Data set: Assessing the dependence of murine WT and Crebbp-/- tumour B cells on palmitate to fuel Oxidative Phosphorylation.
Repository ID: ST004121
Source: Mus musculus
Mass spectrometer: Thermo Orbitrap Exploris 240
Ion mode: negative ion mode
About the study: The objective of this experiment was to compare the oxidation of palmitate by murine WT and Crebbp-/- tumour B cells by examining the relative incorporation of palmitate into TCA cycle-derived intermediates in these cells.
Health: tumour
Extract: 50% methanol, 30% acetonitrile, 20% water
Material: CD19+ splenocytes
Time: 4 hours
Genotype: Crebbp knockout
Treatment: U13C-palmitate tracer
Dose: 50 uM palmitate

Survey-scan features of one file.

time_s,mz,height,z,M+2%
71,98.395,4.4e5,-,-
71,666.060,3.9e5,1,-
71,92.726,2.7e5,-,-
71,98.507,2.2e5,-,-
71,869.554,2.1e5,1,-
71,871.535,1.6e5,1,-
71,850.583,1.4e5,-,-
71,92.838,1.3e5,-,-
71,653.301,1.2e5,-,-
71,762.568,1.2e5,-,-
71,83.058,1.1e5,-,-
71,98.171,1.1e5,-,-
71,872.569,1.0e5,-,-
71,405.263,9.5e4,-,-
71,761.556,9.0e4,-,-
71,789.587,8.9e4,-,-
71,848.545,7.5e4,-,-
71,90.059,7.5e4,-,-
71,721.503,6.8e4,-,-
71,98.618,5.8e4,-,-
72,873.573,7.6e5,1,11
72,465.304,7.4e5,1,-
72,861.550,6.0e5,1,19
72,416.761,5.4e5,2,-
72,832.514,4.5e5,-,-
72,833.518,4.4e5,-,-
72,758.498,4.3e5,1,-
72,808.515,4.3e5,1,-
72,473.283,3.4e5,1,-
72,784.514,3.3e5,1,-
72,782.498,2.8e5,1,-
72,822.553,2.8e5,1,-
72,881.519,2.5e5,1,-
72,851.587,1.4e5,-,-
72,826.584,9.6e4,-,-
72,87.393,9.3e4,-,-
72,824.567,8.4e4,-,-
72,95.281,6.6e4,-,-
72,723.981,6.5e4,-,-
72,719.487,5.6e4,-,-
72,849.574,4.7e4,-,-
73,587.385,2.0e5,2,-
73,794.572,1.7e5,-,-
73,732.483,1.7e5,-,-
73,381.232,1.5e5,-,-
73,793.561,1.3e5,-,-
73,422.230,1.1e5,-,-
73,321.211,9.5e4,-,-
74,353.200,3.9e5,1,-
74,337.206,3.2e5,-,-
74,392.761,2.4e5,2,-
74,779.580,2.3e5,-,-
74,335.190,2.2e5,-,-
74,441.253,1.1e5,-,-
74,379.753,1.1e5,-,-
74,425.258,9.7e4,-,-
74,323.190,9.1e4,-,-
74,889.566,7.9e4,-,-
74,402.745,7.2e4,-,-
74,87.838,6.0e4,-,-
74,654.305,5.7e4,-,-
75,309.174,7.6e5,1,-
75,772.529,6.8e5,-,-
75,740.525,5.8e5,1,-
75,339.200,5.0e5,1,-
75,724.530,4.4e5,-,-
75,777.563,2.8e5,-,-
75,395.244,2.6e5,1,-
75,780.577,2.4e5,-,-
75,70.816,1.8e5,-,-
75,894.587,1.7e5,-,-
75,786.509,1.7e5,1,-
75,82.946,1.1e5,-,-
75,744.546,9.4e4,-,-
75,769.555,7.8e4,-,-
75,365.342,7.1e4,-,-
75,535.283,6.2e4,-,-
76,714.508,6.7e5,-,-
76,752.561,6.5e5,-,-
76,297.153,6.0e5,1,-
76,421.226,5.6e5,-,-
76,250.145,3.6e5,-,-
76,326.234,2.7e5,-,-
76,784.600,2.1e5,-,-
76,404.761,1.8e5,-,-
76,397.226,1.7e5,-,-
76,303.233,1.2e5,-,-
76,327.233,1.1e5,-,-
76,367.358,1.1e5,-,-
76,740.583,9.9e4,-,-
76,341.270,9.0e4,-,-
76,736.492,8.8e4,-,-
76,85.172,8.1e4,-,-
76,307.264,7.9e4,-,-
76,363.221,7.5e4,-,-
76,77.589,7.2e4,-,-
76,298.047,7.0e4,-,-
76,72.825,5.5e4,-,-
77,775.549,6.6e5,1,-
77,840.540,2.4e5,1,-
77,77.477,2.0e5,-,-
77,284.256,1.4e5,-,-
77,879.595,1.1e5,-,-
77,732.577,1.0e5,-,-
77,418.777,1.0e5,-,-
77,269.280,9.5e4,-,-
77,311.099,9.1e4,-,-
77,84.724,8.3e4,-,-
77,93.618,8.2e4,-,-
77,329.249,7.5e4,-,-
78,858.609,5.4e5,-,-
78,307.159,5.1e5,-,-
78,778.560,4.7e5,1,-
78,854.592,4.0e5,1,-
78,253.218,3.5e5,-,-
78,828.576,3.2e5,-,-
78,782.594,2.6e5,-,-
78,754.562,2.5e5,1,-
78,892.571,1.9e5,-,-
78,313.239,1.9e5,-,-
78,688.492,1.7e5,-,-
78,429.374,1.5e5,-,-
78,165.058,1.4e5,-,-
78,823.581,1.3e5,-,-
78,770.620,1.3e5,-,-
78,295.228,1.2e5,-,-
78,509.288,8.9e4,-,-
78,866.555,7.3e5,1,-
78,115.030,5.3e5,-,-
78,681.297,3.4e5,1,-
78,715.511,3.1e5,-,-
78,339.327,2.2e5,-,-
78,639.153,2.1e5,-,-
78,362.237,2.0e5,-,-
78,309.280,1.6e5,-,-
78,857.608,1.4e5,-,-
78,796.625,1.2e5,-,-
78,873.601,1.1e5,-,-
78,701.533,1.1e5,-,-
78,760.494,7.9e4,-,-
79,297.244,6.6e5,-,-
79,836.625,5.8e5,-,-
79,795.558,3.3e5,-,-
79,299.259,3.0e5,-,-
79,269.212,2.8e5,-,-
79,313.079,2.0e5,-,-
79,726.545,1.9e5,-,-
79,886.640,1.7e5,-,-
79,536.505,1.6e5,-,-
79,286.274,1.5e5,-,-
79,613.542,1.4e5,-,-
79,373.045,1.1e5,-,-
79,72.009,1.1e5,-,-
79,239.129,1.1e5,-,-
79,585.510,1.1e5,-,-
79,258.241,1.0e5,-,-
79,243.196,8.5e4,-,-
80,255.221,6.1e5,-,-
80,702.545,2.7e5,1,-
80,852.576,2.4e5,-,-
80,728.561,2.2e5,-,-
80,373.277,2.1e5,-,-
80,277.145,1.4e5,-,-
80,893.575,1.2e5,-,-
80,298.203,1.2e5,-,-
80,644.599,1.1e5,-,-
80,202.082,8.6e4,-,-
81,713.574,7.6e5,-,-
81,826.663,5.4e5,-,-
81,808.595,4.3e5,-,-
81,816.539,3.5e5,1,-
81,834.609,3.1e5,-,-
81,725.533,2.3e5,-,-
81,859.613,2.2e5,1,-
81,712.578,2.0e5,-,-
81,884.625,1.9e5,1,-
81,385.178,1.8e5,-,-
81,552.273,1.8e5,-,-
81,418.317,1.6e5,-,-
81,806.555,1.3e5,-,-
81,127.076,1.3e5,-,-
81,716.613,1.2e5,-,-
81,311.223,1.1e5,-,-
81,895.589,1.0e5,-,-
81,356.281,1.0e5,-,-
81,195.070,1.0e5,-,-
81,235.121,9.1e4,-,-
81,669.540,8.9e4,-,-
82,794.555,7.8e5,-,-
82,742.540,7.6e5,1,-
82,70.816,5.9e5,-,-
82,171.139,5.0e5,-,-
82,810.609,4.0e5,1,-
82,778.577,3.7e5,-,-
82,315.254,3.6e5,-,-
82,824.647,2.4e5,1,-
82,233.155,1.9e5,-,-
82,298.247,1.9e5,-,-
82,768.614,1.7e5,-,-
82,882.610,1.6e5,-,-
82,213.150,1.6e5,-,-
82,888.647,1.5e5,-,-
82,297.280,1.4e5,-,-
82,287.223,1.4e5,-,-
82,896.601,1.1e5,-,-
82,725.602,1.1e5,-,-
82,336.327,8.9e4,-,-
83,685.543,6.1e5,1,-
83,687.578,5.9e5,1,-
83,239.060,5.2e5,-,-
83,753.564,3.7e5,-,-
83,741.606,2.7e5,1,-
83,390.286,2.4e5,-,-
83,145.051,2.0e5,-,-
83,401.308,1.9e5,-,-
83,524.299,1.8e5,-,-
83,373.296,1.8e5,-,-
83,253.145,1.8e5,-,-
83,373.260,1.8e5,-,-
83,91.175,1.8e5,-,-
83,830.591,1.7e5,1,-
83,599.320,1.5e5,-,-
83,90.951,1.3e5,-,-
83,833.609,1.3e5,-,-
83,71.067,1.2e5,-,-
83,325.156,1.2e5,-,-
83,401.327,1.1e5,-,-
83,221.155,1.0e5,-,-
83,177.092,9.0e4,-,-
83,396.278,9.0e4,-,-
84,716.524,5.1e5,1,-
84,659.547,4.6e5,1,-
84,764.563,3.5e5,-,-
84,403.306,3.5e5,1,-
84,804.575,3.2e5,1,-
84,417.322,3.1e5,-,-
84,714.578,2.9e5,-,-
84,715.610,2.9e5,-,-
84,401.291,2.6e5,-,-
84,375.275,2.6e5,-,-
84,722.599,2.5e5,-,-
84,878.592,2.4e5,-,-
84,700.529,2.3e5,-,-
84,371.280,2.0e5,-,-
84,795.668,1.8e5,-,-
84,684.547,1.7e5,-,-
84,372.275,1.6e5,-,-
84,431.338,1.6e5,-,-
84,871.654,1.6e5,1,-
84,429.195,1.5e5,-,-
84,226.930,1.5e5,-,-
84,362.267,1.3e5,-,-
84,400.307,1.3e5,-,-
84,283.329,1.2e5,-,-
84,796.562,1.1e5,-,-
84,783.597,1.1e5,-,-
84,261.113,1.0e5,-,-
84,355.266,1.0e5,-,-
84,727.548,9.5e4,-,-
84,167.108,8.7e4,-,-
85,723.595,7.5e5,1,-
85,73.030,6.8e5,-,-
85,375.311,6.4e5,1,-
85,365.246,4.7e5,1,-
85,694.568,4.0e5,-,-
85,389.291,3.5e5,-,-
85,256.227,2.6e5,-,-
85,837.628,2.4e5,1,-
85,829.580,1.8e5,-,-
85,165.058,1.8e5,-,-
85,97.029,1.4e5,-,-
85,255.210,1.3e5,-,-
85,698.558,1.1e5,-,-
85,224.056,9.8e4,-,-
85,457.187,8.7e4,-,-
85,227.129,8.6e4,-,-
85,524.278,7.4e4,-,-
86,667.532,8.0e5,1,-
86,414.200,3.9e5,-,-
86,330.273,2.5e5,-,-
86,666.536,2.1e5,-,-
86,382.206,1.5e5,-,-
86,384.312,1.4e5,-,-
86,835.615,1.3e5,-,-
86,342.135,1.3e5,-,-
86,853.580,1.2e5,-,-
86,457.226,1.1e5,-,-
86,481.313,9.7e4,-,-
86,673.481,9.4e4,-,-
86,341.306,9.1e4,-,-
86,314.140,9.0e4,-,-
86,457.298,7.8e4,-,-
86,283.032,7.1e4,-,-
87,98.025,7.0e5,-,-
87,822.578,6.0e5,-,-
87,255.245,5.3e5,-,-
87,395.275,3.5e5,-,-
87,283.278,3.1e5,-,-
87,482.254,1.9e5,-,-
87,568.362,1.2e5,-,-
87,744.551,9.9e4,-,-
87,179.989,8.5e4,-,-
88,763.560,7.0e5,-,-
88,185.118,2.4e5,-,-
88,367.243,1.5e5,-,-
88,247.137,1.5e5,-,-
88,832.607,1.4e5,-,-
88,779.615,1.3e5,-,-
88,166.040,1.3e5,-,-
88,811.612,1.2e5,-,-
88,226.987,1.1e5,-,-
88,468.332,9.6e4,-,-
89,480.309,5.1e5,-,-
89,807.595,4.3e5,-,-
89,437.267,3.5e5,-,-
89,436.283,3.4e5,-,-
89,255.248,2.6e5,-,-
89,464.315,2.5e5,-,-
89,583.345,1.9e5,-,-
89,199.134,1.5e5,-,-
89,167.038,1.5e5,-,-
89,849.604,1.4e5,-,-
89,283.280,1.4e5,-,-
89,109.041,1.4e5,-,-
89,460.328,1.1e5,-,-
89,874.673,1.0e5,-,-
89,149.010,8.5e4,-,-
89,452.278,4.6e5,1,-
89,242.176,2.7e5,-,-
89,435.252,1.6e5,-,-
89,856.606,1.5e5,-,-
89,149.046,1.4e5,-,-
89,540.331,1.1e5,-,-
89,197.118,8.8e4,-,-
89,854.685,8.5e4,-,-
89,463.283,7.4e4,-,-
90,570.341,4.3e5,1,-
90,386.182,2.2e5,-,-
90,143.108,1.9e5,-,-
90,129.092,1.4e5,-,-
90,482.756,9.3e4,-,-
91,409.236,5.9e5,1,-
91,582.341,4.7e5,-,-
91,438.299,2.3e5,-,-
91,478.294,1.3e5,-,-
91,189.140,9.5e4,-,-
91,194.119,8.9e4,-,-
91,330.171,8.2e4,-,-
92,542.346,2.6e5,-,-
92,328.156,2.1e5,-,-
92,572.379,2.0e5,-,-
92,307.166,1.3e5,-,-
92,165.021,1.2e5,-,-
92,239.112,1.2e5,-,-
92,873.605,1.1e5,-,-
92,542.310,1.0e5,-,-
92,141.092,1.0e5,-,-
92,154.087,9.9e4,-,-
92,181.087,8.7e4,-,-
92,240.144,6.1e4,-,-
93,341.281,2.2e5,-,-
93,183.103,1.4e5,-,-
93,239.093,1.1e5,-,-
93,461.160,1.0e5,-,-
93,211.098,6.3e4,-,-
94,129.056,5.7e5,-,-
94,226.108,4.0e5,-,-
94,296.114,3.4e5,-,-
94,101.061,3.1e5,-,-
94,503.207,3.0e5,-,-
94,241.144,2.8e5,-,-
94,185.082,2.8e5,-,-
94,213.077,2.7e5,-,-
94,241.072,2.7e5,-,-
94,199.098,2.5e5,-,-
94,420.170,2.4e5,-,-
94,224.093,2.1e5,-,-
94,269.103,1.9e5,-,-
94,199.061,1.9e5,-,-
94,225.077,1.9e5,-,-
94,344.150,1.9e5,-,-
94,254.103,1.6e5,-,-
94,227.129,1.4e5,-,-
94,210.077,1.2e5,-,-
94,113.061,1.1e5,-,-
94,201.113,1.1e5,-,-
94,241.108,1.1e5,-,-
94,169.087,1.1e5,-,-
94,270.098,9.0e4,-,-
94,213.113,8.8e4,-,-
94,197.082,8.3e4,-,-
94,243.160,6.3e4,-,-
94,223.061,4.9e4,-,-
95,183.088,5.4e5,-,-
95,183.087,4.2e5,-,-
95,227.092,3.1e5,-,-
95,184.080,2.8e5,-,-
95,541.391,2.8e5,1,-
95,173.045,2.5e5,-,-
95,215.092,2.3e5,-,-
